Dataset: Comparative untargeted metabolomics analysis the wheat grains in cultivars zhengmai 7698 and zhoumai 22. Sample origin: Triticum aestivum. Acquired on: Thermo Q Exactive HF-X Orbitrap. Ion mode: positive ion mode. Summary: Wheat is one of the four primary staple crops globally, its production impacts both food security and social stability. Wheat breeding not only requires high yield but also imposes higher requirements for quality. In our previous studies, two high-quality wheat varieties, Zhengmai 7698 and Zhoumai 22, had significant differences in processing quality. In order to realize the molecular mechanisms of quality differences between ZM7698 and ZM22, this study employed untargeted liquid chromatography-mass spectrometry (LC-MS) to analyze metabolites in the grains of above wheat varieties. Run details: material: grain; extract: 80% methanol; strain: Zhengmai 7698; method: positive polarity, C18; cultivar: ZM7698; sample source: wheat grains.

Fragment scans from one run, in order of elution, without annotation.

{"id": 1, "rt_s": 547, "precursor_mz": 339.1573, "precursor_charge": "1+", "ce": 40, "peaks": [[56.966,2],[67.055,1],[69.071,1],[81.070,1],[84.960,13],[95.086,1],[142.939,37],[213.945,4],[213.971,2],[291.182,2],[293.198,4],[300.971,1],[309.194,3],[310.205,2],[311.209,23],[326.177,1],[329.218,1],[339.157,100]]}

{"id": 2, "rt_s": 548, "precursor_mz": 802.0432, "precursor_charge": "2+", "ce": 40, "peaks": [[125.000,27],[163.015,30],[184.074,19],[300.953,22],[319.195,28],[337.204,17],[502.329,100],[503.335,24],[521.302,23],[599.506,13],[661.422,25],[661.929,20],[662.430,19],[743.466,13],[802.040,38],[1100.766,25],[1101.756,16],[1102.771,19]]}

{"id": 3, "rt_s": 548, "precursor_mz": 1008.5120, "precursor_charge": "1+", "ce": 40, "peaks": [[86.097,24],[216.062,100],[216.088,75],[233.148,14],[300.982,30],[461.508,14],[773.344,14],[804.555,67]]}

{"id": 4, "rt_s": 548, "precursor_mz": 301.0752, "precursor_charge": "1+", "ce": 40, "peaks": [[216.027,6],[216.063,19],[301.079,100]]}

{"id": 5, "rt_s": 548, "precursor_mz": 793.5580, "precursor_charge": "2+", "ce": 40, "peaks": [[125.000,10],[146.982,24],[184.074,17],[195.004,9],[198.974,12],[214.251,100],[300.946,17],[457.231,14],[484.322,33],[502.329,54],[503.335,9],[522.257,24],[782.563,20],[793.566,75],[804.545,20],[1084.787,13],[1473.545,10]]}

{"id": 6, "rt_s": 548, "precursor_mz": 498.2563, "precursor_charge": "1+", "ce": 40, "peaks": [[58.066,4],[81.070,1],[90.977,23],[124.938,58],[142.948,12],[144.102,1],[158.964,9],[167.980,41],[176.993,2],[185.990,18],[198.975,2],[226.952,24],[236.149,15],[300.977,2],[437.204,14],[455.216,5],[480.371,3],[498.256,100]]}

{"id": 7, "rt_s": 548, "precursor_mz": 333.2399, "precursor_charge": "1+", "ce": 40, "peaks": [[56.965,2],[84.960,2],[123.044,2],[135.003,10],[264.960,3],[290.031,1],[300.942,4],[300.986,4],[301.076,3],[301.141,3],[301.175,1],[301.211,3],[305.181,2],[333.240,100]]}

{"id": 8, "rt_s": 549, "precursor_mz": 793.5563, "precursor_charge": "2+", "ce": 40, "peaks": [[125.000,12],[146.982,24],[184.074,12],[195.004,12],[198.975,13],[215.194,100],[300.973,22],[457.233,19],[484.324,45],[502.331,51],[522.257,26],[632.553,13],[804.552,17]]}

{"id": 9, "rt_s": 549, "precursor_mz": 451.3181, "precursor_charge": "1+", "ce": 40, "peaks": [[64.978,3],[89.060,4],[90.977,3],[126.965,3],[133.086,3],[139.160,3],[300.949,5],[451.314,100]]}

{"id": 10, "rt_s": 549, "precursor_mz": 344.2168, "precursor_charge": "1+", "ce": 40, "peaks": [[60.971,3],[90.977,100],[276.230,37],[300.951,6],[344.221,24]]}

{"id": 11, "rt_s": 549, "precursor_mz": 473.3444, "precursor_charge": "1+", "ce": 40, "peaks": [[64.978,8],[90.977,2],[136.931,3],[154.941,4],[169.090,1],[172.953,2],[200.952,7],[210.969,2],[220.935,1],[228.979,1],[300.962,2],[307.967,1],[319.194,2],[336.926,1],[337.208,1],[455.188,3],[456.197,1],[473.345,100]]}

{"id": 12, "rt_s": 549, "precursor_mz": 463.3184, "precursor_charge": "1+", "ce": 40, "peaks": [[64.978,5],[86.097,10],[125.000,5],[130.032,2],[136.931,7],[154.942,8],[163.015,3],[172.953,5],[210.969,4],[214.003,5],[214.041,16],[214.077,6],[300.968,6],[355.226,4],[439.087,3],[449.197,11],[463.315,100]]}

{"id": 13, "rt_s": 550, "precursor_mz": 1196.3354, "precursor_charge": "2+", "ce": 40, "peaks": [[181.996,7],[214.270,100],[237.828,6],[300.950,15],[745.476,12],[804.548,49],[805.548,23],[806.557,13],[864.665,8],[1588.110,12]]}

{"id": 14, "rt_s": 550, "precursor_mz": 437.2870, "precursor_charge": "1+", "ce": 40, "peaks": [[73.939,1],[81.071,1],[95.086,1],[176.993,1],[181.788,1],[213.906,11],[269.036,1],[300.957,3],[317.177,1],[369.206,1],[437.287,100]]}

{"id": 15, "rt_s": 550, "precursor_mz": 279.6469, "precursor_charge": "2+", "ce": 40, "peaks": [[67.055,19],[69.071,14],[81.070,25],[86.097,14],[95.086,22],[104.107,23],[109.102,14],[112.991,15],[129.524,34],[138.530,12],[148.532,24],[157.538,37],[184.073,30],[240.100,15],[245.227,13],[263.237,20],[279.647,100],[319.194,16]]}

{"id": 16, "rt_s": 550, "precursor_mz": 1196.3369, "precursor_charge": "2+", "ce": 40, "peaks": [[214.228,100],[214.253,19],[300.955,28],[334.792,8],[621.484,14],[745.467,16],[746.479,11],[804.551,64],[805.557,47],[806.557,36],[807.563,13],[984.687,9],[1588.140,18],[1589.130,11]]}

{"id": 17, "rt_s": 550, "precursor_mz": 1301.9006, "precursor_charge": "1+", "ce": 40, "peaks": [[98.985,4],[104.107,14],[125.000,19],[184.073,100],[185.077,1],[300.979,1],[502.330,2],[520.340,18],[782.569,25],[783.573,3],[1301.900,8]]}

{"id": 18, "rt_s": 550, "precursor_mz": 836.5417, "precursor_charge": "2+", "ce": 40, "peaks": [[125.000,20],[139.605,16],[146.982,58],[300.940,42],[300.981,100],[502.333,23],[542.320,28],[653.468,23],[710.039,41],[727.165,23],[745.476,37],[804.547,38],[805.538,28],[806.560,24],[866.514,50],[867.517,32],[868.534,43]]}

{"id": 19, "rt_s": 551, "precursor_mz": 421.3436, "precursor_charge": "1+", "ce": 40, "peaks": [[80.948,2],[86.097,1],[90.977,2],[126.053,3],[158.965,1],[216.923,2],[226.951,1],[296.296,2],[300.958,3],[318.277,2],[363.335,2],[405.792,1],[421.343,100]]}

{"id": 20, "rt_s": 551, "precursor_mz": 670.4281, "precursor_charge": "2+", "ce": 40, "peaks": [[104.107,100],[125.000,12],[162.946,7],[163.016,14],[180.957,10],[184.073,10],[198.968,9],[213.480,34],[319.194,21],[337.204,19],[473.200,8],[502.330,44],[503.333,10],[530.306,14],[670.426,62],[838.525,9],[1236.746,13],[1237.744,8]]}

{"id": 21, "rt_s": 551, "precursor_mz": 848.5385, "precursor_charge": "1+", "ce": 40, "peaks": [[86.097,23],[90.080,17],[122.011,15],[146.982,51],[184.075,35],[300.935,26],[300.976,100],[348.384,15],[614.327,17],[643.442,17],[695.482,18],[710.330,48],[721.476,30],[780.544,92]]}

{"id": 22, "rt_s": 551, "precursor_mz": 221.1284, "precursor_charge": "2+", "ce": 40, "peaks": [[58.066,21],[62.521,1],[74.060,1],[81.070,1],[90.977,36],[95.086,1],[96.081,2],[138.091,3],[148.076,1],[160.076,1],[162.128,1],[221.128,100],[300.978,1]]}

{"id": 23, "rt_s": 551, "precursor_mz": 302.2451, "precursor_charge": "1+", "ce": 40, "peaks": [[300.961,5],[302.142,2],[302.245,100]]}

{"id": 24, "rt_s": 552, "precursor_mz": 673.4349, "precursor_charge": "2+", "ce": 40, "peaks": [[95.086,13],[104.107,100],[146.982,38],[184.074,14],[203.008,29],[262.081,30],[300.966,74],[483.249,46],[484.248,11],[502.330,20],[542.320,70],[621.491,18],[712.427,10],[712.567,13],[745.475,21],[746.476,11],[804.552,58],[805.549,24]]}

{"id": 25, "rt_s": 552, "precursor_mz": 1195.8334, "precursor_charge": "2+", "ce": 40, "peaks": [[215.249,91],[300.951,15],[300.984,9],[409.132,8],[502.325,10],[542.317,11],[621.481,18],[745.474,22],[746.481,10],[757.131,9],[804.058,11],[804.551,100],[805.548,33],[806.559,19],[1195.824,20],[1586.082,10],[1587.113,15],[1589.130,9]]}

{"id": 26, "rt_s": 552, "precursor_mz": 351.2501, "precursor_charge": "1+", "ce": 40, "peaks": [[56.966,16],[71.953,3],[90.977,4],[97.967,2],[110.976,5],[128.986,3],[143.001,2],[171.033,1],[185.048,1],[218.869,1],[239.095,2],[282.905,2],[319.194,100],[320.198,13],[337.156,1],[337.205,80],[338.208,9],[351.254,44]]}

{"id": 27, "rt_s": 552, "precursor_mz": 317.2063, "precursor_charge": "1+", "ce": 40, "peaks": [[56.965,2],[62.982,36],[71.971,1],[104.993,2],[215.756,5],[215.796,3],[215.829,1],[285.060,2],[300.955,1],[317.207,100]]}

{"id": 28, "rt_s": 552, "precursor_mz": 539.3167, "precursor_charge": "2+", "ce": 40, "peaks": [[86.097,10],[104.107,53],[105.111,2],[125.000,2],[180.958,3],[184.073,4],[198.968,2],[213.689,2],[213.715,2],[240.099,2],[319.194,4],[337.204,3],[473.197,3],[502.331,4],[509.777,4],[510.278,2],[539.317,100],[974.517,3]]}

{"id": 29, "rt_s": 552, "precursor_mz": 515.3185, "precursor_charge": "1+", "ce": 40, "peaks": [[104.108,3],[136.931,1],[154.942,1],[172.953,1],[198.974,1],[203.054,1],[215.066,3],[215.092,1],[259.080,1],[300.949,1],[442.202,1],[457.233,1],[460.214,1],[501.326,1],[515.319,100]]}

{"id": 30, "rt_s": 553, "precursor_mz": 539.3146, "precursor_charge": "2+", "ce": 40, "peaks": [[86.097,16],[104.107,87],[105.111,3],[125.000,4],[136.931,3],[162.947,3],[180.957,6],[184.073,8],[198.968,3],[240.099,3],[319.195,7],[337.205,4],[473.198,4],[502.329,6],[509.776,7],[510.279,2],[539.316,100],[974.520,5]]}

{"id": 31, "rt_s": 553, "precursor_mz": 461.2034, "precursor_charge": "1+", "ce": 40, "peaks": [[124.938,8],[180.964,1],[198.974,1],[300.958,1],[461.203,100]]}

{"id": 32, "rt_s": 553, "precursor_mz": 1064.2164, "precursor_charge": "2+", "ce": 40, "peaks": [[146.982,31],[300.980,9],[337.273,6],[338.276,5],[339.279,3],[483.248,37],[484.252,47],[485.254,32],[542.321,64],[543.325,100],[544.327,68],[545.330,9],[625.454,2],[745.479,3],[804.555,4],[805.552,2],[893.407,4],[961.391,5]]}

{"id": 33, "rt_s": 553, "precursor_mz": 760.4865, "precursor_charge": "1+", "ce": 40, "peaks": [[60.081,3],[71.074,2],[86.097,20],[98.985,2],[104.107,2],[124.938,1],[125.000,18],[167.979,1],[184.073,100],[185.077,2]]}

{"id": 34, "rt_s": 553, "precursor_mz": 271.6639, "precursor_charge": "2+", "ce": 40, "peaks": [[67.055,14],[69.071,8],[81.070,12],[86.097,10],[95.086,11],[104.107,52],[121.536,10],[130.541,10],[140.543,21],[149.549,100],[150.050,17],[156.556,18],[156.975,6],[158.554,12],[182.990,6],[240.100,17],[280.079,16],[321.227,11]]}

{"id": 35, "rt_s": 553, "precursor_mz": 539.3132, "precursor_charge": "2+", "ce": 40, "peaks": [[86.097,17],[104.107,100],[105.111,3],[125.000,4],[136.931,3],[162.947,5],[180.957,6],[184.073,7],[240.099,3],[319.194,9],[337.205,4],[473.197,5],[502.329,7],[509.776,9],[510.279,3],[539.315,94],[558.288,3],[974.520,5]]}

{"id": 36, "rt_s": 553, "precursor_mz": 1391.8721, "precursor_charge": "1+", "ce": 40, "peaks": [[104.107,39],[109.101,3],[146.982,40],[300.968,5],[337.273,3],[483.248,20],[534.356,2],[542.322,45],[543.324,3],[599.503,3],[621.483,6],[745.478,16],[804.550,100],[805.548,9],[1242.761,6],[1288.745,2],[1323.882,50],[1324.886,9]]}

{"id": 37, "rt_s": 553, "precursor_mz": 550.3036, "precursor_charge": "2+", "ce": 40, "peaks": [[86.097,12],[104.107,100],[105.111,3],[146.982,3],[180.957,4],[203.008,12],[262.081,7],[319.194,16],[337.205,10],[502.330,6],[550.296,3],[557.137,3],[558.286,3],[601.161,5],[660.235,3],[893.401,23],[894.404,7],[996.501,5]]}

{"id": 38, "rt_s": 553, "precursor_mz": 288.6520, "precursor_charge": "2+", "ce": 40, "peaks": [[67.055,7],[81.070,5],[86.097,9],[90.977,100],[104.107,15],[125.000,7],[149.548,8],[150.050,8],[150.548,6],[184.074,15],[215.002,11],[220.935,64],[240.100,13],[256.002,6],[257.063,6],[272.160,12],[272.658,7],[336.170,5]]}

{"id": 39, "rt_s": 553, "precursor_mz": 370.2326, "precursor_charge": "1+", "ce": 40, "peaks": [[73.047,28],[84.960,2],[89.060,3],[90.977,98],[91.058,28],[133.085,2],[213.777,9],[213.803,19],[267.000,2],[268.978,12],[285.010,22],[299.063,3],[300.967,8],[302.246,100],[303.249,10],[310.205,4],[338.199,5],[355.069,33]]}

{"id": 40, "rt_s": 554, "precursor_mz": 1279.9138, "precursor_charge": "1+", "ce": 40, "peaks": [[98.985,4],[104.107,24],[125.000,22],[146.982,2],[184.073,100],[185.077,2],[300.969,2],[483.247,4],[502.326,2],[520.340,18],[521.342,2],[542.322,8],[759.575,2],[760.586,24],[761.592,2],[1279.918,10]]}

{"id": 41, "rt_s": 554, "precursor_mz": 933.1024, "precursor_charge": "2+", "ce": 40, "peaks": [[146.982,45],[257.521,12],[258.018,14],[300.943,35],[300.987,37],[408.401,11],[483.247,80],[484.252,19],[542.320,100],[543.320,17],[667.487,15],[710.896,27],[804.553,61],[805.551,31],[1061.625,19],[1323.870,23]]}

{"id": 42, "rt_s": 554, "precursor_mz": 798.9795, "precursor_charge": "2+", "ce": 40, "peaks": [[121.101,6],[127.039,10],[184.073,14],[185.042,8],[214.644,20],[243.084,16],[335.259,8],[337.274,6],[519.293,100],[521.308,69],[539.313,14],[539.817,12],[798.980,8],[800.536,88],[974.520,7],[1493.844,6],[1494.840,8]]}

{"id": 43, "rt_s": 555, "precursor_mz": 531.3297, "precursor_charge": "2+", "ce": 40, "peaks": [[81.070,5],[86.097,26],[104.107,100],[125.000,5],[163.015,4],[184.073,5],[195.003,14],[204.064,6],[213.885,9],[240.099,4],[262.957,4],[321.227,5],[337.274,4],[486.284,6],[502.331,17],[522.318,7],[531.323,17],[542.308,5]]}

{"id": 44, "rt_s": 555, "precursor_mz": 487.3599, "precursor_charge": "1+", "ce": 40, "peaks": [[90.977,1],[136.931,4],[154.942,5],[172.952,2],[192.958,1],[210.968,2],[213.840,1],[213.879,2],[228.978,2],[300.956,1],[305.157,1],[319.194,2],[337.206,1],[455.187,4],[473.197,8],[473.270,1],[474.200,1],[487.360,100]]}

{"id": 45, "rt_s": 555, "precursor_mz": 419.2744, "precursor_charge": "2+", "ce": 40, "peaks": [[86.097,7],[104.107,11],[112.991,8],[120.519,3],[125.000,3],[129.524,15],[131.002,3],[138.530,7],[148.532,17],[157.538,24],[184.074,16],[210.968,3],[240.100,5],[270.642,5],[279.647,100],[280.149,26],[319.194,8],[337.205,5]]}

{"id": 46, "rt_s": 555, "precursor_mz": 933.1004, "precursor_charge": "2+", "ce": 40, "peaks": [[146.982,30],[162.522,12],[272.806,12],[300.960,100],[483.245,25],[542.322,62],[709.982,30],[804.547,38],[1197.049,17]]}

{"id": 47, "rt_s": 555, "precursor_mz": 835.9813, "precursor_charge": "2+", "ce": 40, "peaks": [[128.860,8],[146.982,25],[215.292,100],[300.949,14],[300.982,12],[483.250,39],[502.325,11],[542.320,43],[621.487,10],[653.479,10],[768.544,10],[804.556,19],[866.524,32],[877.256,9]]}

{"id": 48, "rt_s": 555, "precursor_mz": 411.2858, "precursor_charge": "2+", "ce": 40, "peaks": [[69.071,10],[81.070,10],[83.086,16],[86.097,50],[104.107,12],[125.000,16],[149.549,23],[163.016,18],[184.074,9],[271.658,18],[319.194,100],[320.197,22],[337.205,67],[338.208,14],[339.220,11],[502.329,73],[503.332,21],[504.342,13]]}

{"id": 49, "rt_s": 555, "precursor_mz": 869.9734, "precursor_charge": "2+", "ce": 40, "peaks": [[125.000,29],[162.947,23],[180.958,28],[199.719,19],[212.869,20],[221.630,42],[221.652,36],[228.022,20],[300.906,23],[300.964,100],[319.195,20],[502.327,28],[503.329,27],[542.316,27],[810.453,20],[811.470,29],[823.526,58],[952.745,19]]}

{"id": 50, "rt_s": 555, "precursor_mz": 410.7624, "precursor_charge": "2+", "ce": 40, "peaks": [[69.070,8],[81.070,8],[83.086,17],[86.097,43],[97.065,8],[104.107,9],[125.000,14],[149.549,17],[163.015,15],[184.073,8],[271.658,18],[319.194,100],[320.197,17],[337.204,63],[338.208,12],[502.328,71],[503.332,18],[504.342,8]]}

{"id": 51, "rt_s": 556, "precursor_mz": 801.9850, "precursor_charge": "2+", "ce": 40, "peaks": [[125.000,21],[146.981,21],[163.015,26],[216.034,20],[216.054,25],[300.969,43],[319.195,26],[337.204,22],[483.246,29],[502.330,100],[503.330,26],[520.299,36],[521.302,40],[522.309,28],[523.316,20],[542.320,38],[661.419,29],[1100.761,31]]}

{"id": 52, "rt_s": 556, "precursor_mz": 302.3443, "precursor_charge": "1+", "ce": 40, "peaks": [[216.024,41],[216.054,100]]}

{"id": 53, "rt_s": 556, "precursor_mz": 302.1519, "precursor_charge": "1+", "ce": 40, "peaks": [[215.770,100]]}

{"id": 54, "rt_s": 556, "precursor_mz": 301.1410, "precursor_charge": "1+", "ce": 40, "peaks": [[55.055,2],[90.949,1],[245.078,2],[301.141,100]]}

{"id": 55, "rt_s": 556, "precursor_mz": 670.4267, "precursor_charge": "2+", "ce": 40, "peaks": [[104.107,100],[125.000,13],[162.947,6],[163.016,14],[180.957,11],[184.074,8],[198.968,8],[319.194,22],[337.205,13],[473.198,8],[502.329,43],[503.333,9],[530.308,18],[530.808,6],[670.427,62],[838.526,9],[1236.751,12],[1237.754,6]]}

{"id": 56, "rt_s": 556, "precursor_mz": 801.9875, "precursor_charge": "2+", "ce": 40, "peaks": [[125.000,28],[163.015,23],[184.074,21],[213.397,23],[213.423,98],[300.977,23],[319.194,30],[337.206,25],[502.330,100],[503.333,24],[520.297,27],[521.302,42],[522.311,34],[523.315,21],[542.323,31],[661.425,23],[662.428,26],[1100.758,36]]}

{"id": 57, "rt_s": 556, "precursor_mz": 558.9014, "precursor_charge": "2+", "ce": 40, "peaks": [[81.070,41],[83.086,27],[86.097,28],[95.086,48],[97.101,18],[104.107,82],[109.101,37],[123.117,20],[148.532,18],[157.537,21],[245.226,44],[256.263,80],[263.237,100],[279.647,89],[280.149,20],[280.263,100],[319.195,18],[499.221,21]]}

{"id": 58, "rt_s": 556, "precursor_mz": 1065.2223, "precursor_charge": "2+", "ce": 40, "peaks": [[146.982,47],[201.916,22],[221.632,46],[221.653,28],[300.948,80],[301.006,49],[483.253,38],[484.252,53],[485.254,47],[542.321,71],[543.324,90],[544.330,100],[545.330,64],[804.550,43],[805.549,36],[894.407,29],[961.398,31],[962.386,31]]}

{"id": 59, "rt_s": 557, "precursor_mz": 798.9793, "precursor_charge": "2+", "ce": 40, "peaks": [[121.101,7],[127.039,7],[135.117,6],[184.073,14],[185.042,8],[213.397,6],[213.422,21],[243.084,13],[300.966,7],[335.259,7],[337.273,8],[519.293,100],[521.309,65],[539.312,6]]}

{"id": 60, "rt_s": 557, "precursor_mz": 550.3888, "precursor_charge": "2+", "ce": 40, "peaks": [[86.097,22],[104.107,100],[125.000,5],[163.016,5],[180.957,5],[203.008,12],[262.081,7],[319.194,54],[320.199,7],[337.205,33],[410.762,8],[411.286,5],[502.329,40],[503.333,6],[601.161,5],[893.401,19],[894.407,7],[996.501,4]]}

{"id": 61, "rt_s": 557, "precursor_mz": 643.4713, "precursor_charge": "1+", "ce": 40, "peaks": [[56.966,2],[84.960,14],[109.991,2],[203.008,2],[238.111,4],[248.923,2],[252.127,3],[300.972,6],[314.179,2],[316.195,10],[318.210,39],[319.213,3],[334.206,10],[336.221,67],[337.224,3],[364.216,100],[365.218,8],[463.206,3]]}

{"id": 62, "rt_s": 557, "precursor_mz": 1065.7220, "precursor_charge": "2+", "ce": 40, "peaks": [[146.982,12],[152.139,9],[176.479,9],[214.492,100],[214.518,35],[300.983,19],[379.090,11],[393.730,9],[542.314,15],[543.326,13],[804.544,19],[805.557,12],[1514.746,11]]}

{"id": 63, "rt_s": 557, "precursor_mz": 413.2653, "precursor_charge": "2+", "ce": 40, "peaks": [[81.070,3],[83.086,5],[86.097,12],[125.000,3],[150.548,4],[189.016,5],[214.257,17],[273.160,3],[301.141,8],[311.190,4],[323.186,8],[338.208,3],[341.195,8],[413.267,100],[502.328,8],[503.333,5],[504.337,6],[506.347,3]]}

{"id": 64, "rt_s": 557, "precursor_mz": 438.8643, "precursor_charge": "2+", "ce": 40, "peaks": [[69.071,2],[126.567,1],[140.583,2],[159.609,54],[160.111,8],[168.614,63],[169.116,10],[175.622,10],[176.124,2],[177.620,4],[180.122,3],[240.127,2],[299.237,100],[299.739,33],[300.240,3],[302.247,1],[319.750,2],[438.865,3]]}

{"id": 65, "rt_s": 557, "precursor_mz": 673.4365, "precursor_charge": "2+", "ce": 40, "peaks": [[95.086,14],[104.107,100],[125.000,10],[146.982,46],[184.074,11],[203.008,26],[216.529,42],[262.082,33],[300.958,13],[483.247,39],[502.328,25],[503.331,10],[542.320,72],[621.486,13],[673.430,28],[745.479,22],[804.550,50],[805.548,20]]}

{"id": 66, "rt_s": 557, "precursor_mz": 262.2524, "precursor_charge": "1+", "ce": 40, "peaks": [[55.055,11],[67.055,77],[69.071,13],[79.055,16],[81.070,99],[91.055,11],[93.070,21],[95.086,100],[107.086,15],[109.101,59],[121.101,15],[123.117,28],[133.101,13],[135.117,10],[137.132,13],[147.117,11],[245.226,26],[262.253,13]]}

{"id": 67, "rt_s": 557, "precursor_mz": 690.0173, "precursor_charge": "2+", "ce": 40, "peaks": [[104.107,10],[125.000,14],[163.015,8],[184.073,9],[221.643,10],[300.960,16],[319.195,95],[320.198,14],[337.204,81],[338.209,8],[351.220,10],[410.764,33],[411.263,13],[443.254,7],[502.329,100],[503.331,16],[574.260,10],[804.549,8]]}

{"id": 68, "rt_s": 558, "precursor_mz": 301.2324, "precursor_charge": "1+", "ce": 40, "peaks": [[55.055,9],[94.024,7],[171.112,10],[216.027,12],[216.067,23],[301.233,100]]}

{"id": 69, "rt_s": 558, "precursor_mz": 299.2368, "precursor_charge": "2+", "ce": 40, "peaks": [[55.055,4],[56.966,4],[69.071,3],[119.560,2],[126.567,2],[133.575,2],[135.573,2],[140.583,3],[159.609,61],[160.111,9],[168.614,71],[169.116,11],[175.622,8],[177.620,4],[180.122,2],[215.767,2],[240.127,2],[299.237,100]]}

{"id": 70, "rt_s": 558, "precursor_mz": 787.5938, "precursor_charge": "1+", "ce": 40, "peaks": [[60.082,5],[71.074,3],[86.097,28],[87.100,7],[98.985,3],[104.107,2],[124.937,1],[125.000,22],[126.003,3],[127.004,5],[184.073,100],[185.077,35],[186.078,29],[187.081,4],[300.941,2],[300.983,2],[710.571,1]]}

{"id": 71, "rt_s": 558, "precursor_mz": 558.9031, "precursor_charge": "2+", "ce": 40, "peaks": [[81.070,42],[83.086,23],[93.070,12],[95.086,43],[97.102,16],[104.107,18],[109.101,35],[121.101,12],[123.117,16],[133.101,13],[135.117,13],[149.133,11],[213.878,36],[245.227,48],[256.264,45],[263.237,98],[279.647,41],[280.263,100]]}

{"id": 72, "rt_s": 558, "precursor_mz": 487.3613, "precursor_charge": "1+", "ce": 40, "peaks": [[90.977,1],[136.931,2],[154.942,2],[172.953,1],[210.968,1],[228.978,1],[305.157,1],[319.194,1],[337.205,1],[350.891,1],[455.188,2],[473.197,4],[487.360,100]]}

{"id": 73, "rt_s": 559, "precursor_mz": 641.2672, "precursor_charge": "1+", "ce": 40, "peaks": [[86.097,1],[124.938,9],[142.948,1],[180.963,1],[203.008,1],[213.865,7],[213.891,4],[262.081,1],[268.979,3],[286.991,63],[287.993,1],[300.949,2],[305.000,1],[461.204,100],[462.208,6],[539.144,1],[641.267,33]]}

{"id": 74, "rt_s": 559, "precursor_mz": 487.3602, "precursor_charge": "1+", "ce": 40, "peaks": [[90.977,2],[136.931,2],[154.942,2],[172.953,1],[192.958,1],[210.968,1],[228.979,1],[288.922,1],[300.942,1],[300.986,1],[305.157,1],[319.195,1],[337.205,1],[350.891,1],[455.185,2],[473.197,4],[474.201,1],[487.360,100]]}
